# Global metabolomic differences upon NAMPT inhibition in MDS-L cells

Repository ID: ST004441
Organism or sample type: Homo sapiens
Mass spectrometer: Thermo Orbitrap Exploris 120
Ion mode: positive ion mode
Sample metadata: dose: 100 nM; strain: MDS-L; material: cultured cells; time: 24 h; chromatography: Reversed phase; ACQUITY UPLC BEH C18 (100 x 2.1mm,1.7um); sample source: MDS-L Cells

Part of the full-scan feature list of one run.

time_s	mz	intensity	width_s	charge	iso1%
87	99.014	1.2e6	19	-	-
87	166.086	8.4e5	19	1	10
87	403.233	2.8e6	67	-	-
87	90.507	5.6e5	6	-	-
90	81.521	8.2e5	53	-	-
91	176.972	7.5e5	43	1	4
100	404.236	6.3e5	66	-	-
100	145.050	5.4e5	62	-	-
101	186.956	1.2e6	42	-	-
103	220.118	4.9e5	2	1	12
104	828.090	7.2e5	1	-	-
104	709.935	6.9e5	1	-	-
104	709.792	6.5e5	1	-	-
104	710.078	6.4e5	1	-	-
104	828.257	5.5e5	1	-	-
104	710.221	5.3e5	1	-	-
104	828.424	5.1e5	1	-	-
104	830.756	4.8e5	1	-	-
105	239.149	8.3e5	1	1	12
105	261.131	5.9e5	1	1	10
106	294.861	6.3e5	1	3	43
106	205.097	2.4e6	1	1	12
106	188.071	2.0e6	1	1	10
107	227.175	1.5e6	2	1	11
107	130.159	1.1e6	3	-	-
107	192.077	9.9e5	1	-	-
107	344.228	7.5e5	1	1	14
107	99.081	5.7e5	2	-	-
107	249.157	7.4e5	2	1	11
107	388.254	6.7e5	1	-	-
107	714.643	5.1e5	1	-	-
107	432.280	5.7e5	1	-	-
108	288.069	9.4e5	2	-	-
108	241.204	3.5e6	1	2	35
108	721.337	8.7e5	1	-	-
108	688.504	7.8e5	1	-	-
108	757.403	6.6e5	1	-	-
108	688.458	6.4e5	1	-	-
108	658.743	6.2e5	1	-	-
108	721.432	5.3e5	2	-	-
108	757.253	5.2e5	1	-	-
108	721.194	5.2e5	2	-	-
108	688.641	4.9e5	2	-	-
109	721.241	6.8e5	1	-	-
109	688.594	6.3e5	1	-	-
109	757.303	6.0e5	2	-	-
109	721.289	5.7e5	2	-	-
109	757.353	5.7e5	1	-	-
109	721.146	1.0e6	2	-	-
109	362.241	6.8e5	1	-	-
109	841.282	6.4e5	1	-	-
109	757.153	6.0e5	1	-	-
109	797.005	5.8e5	1	-	-
109	890.827	5.4e5	1	-	-
109	453.344	1.0e6	2	-	-
109	340.259	9.4e5	1	-	-
109	475.326	9.4e5	2	-	-
109	158.961	9.4e5	3	-	-
109	110.522	6.6e5	2	-	-
109	757.204	5.4e5	2	-	-
110	180.065	1.0e6	2	-	-
110	99.512	3.5e6	67	-	-
110	113.964	2.5e6	13	-	-
110	171.099	1.3e6	2	-	-
110	102.034	7.7e5	5	-	-
110	99.014	6.8e5	1	-	-
110	213.142	5.4e5	2	-	-
110	342.264	4.2e6	1	1	18
110	255.120	6.0e5	2	-	-
111	141.959	1.0e6	16	-	-
111	329.160	4.8e5	16	-	-
111	403.233	2.9e6	19	1	21
111	305.066	3.3e6	2	1	17
111	100.510	1.4e6	68	-	-
112	221.023	1.2e6	2	2	21
112	309.127	5.3e5	2	-	-
112	353.117	4.9e6	2	1	18
113	273.167	6.5e5	2	1	13
113	131.974	4.9e5	11	-	-
113	156.991	8.4e5	11	-	-
113	99.014	8.0e5	10	-	-
113	115.964	7.7e5	11	-	-
114	115.075	3.6e6	3	1	6
114	246.243	1.7e6	1	1	13
114	202.217	6.8e5	1	-	-
114	269.136	5.9e5	2	-	-
114	114.073	5.2e5	8	-	-
114	339.141	1.3e6	3	1	17
114	111.519	5.7e5	11	-	-
115	111.020	1.3e7	13	-	-
115	110.020	1.2e7	21	-	-
115	154.990	2.6e6	20	-	-
115	90.507	1.5e6	15	-	-
116	185.115	2.4e6	2	1	8
116	109.101	6.3e6	1	1	9
116	127.112	2.7e6	2	1	8
116	111.522	1.2e6	12	-	-
116	184.986	1.1e6	13	1	6
116	303.050	9.5e5	2	1	15
116	145.122	8.1e5	2	1	9
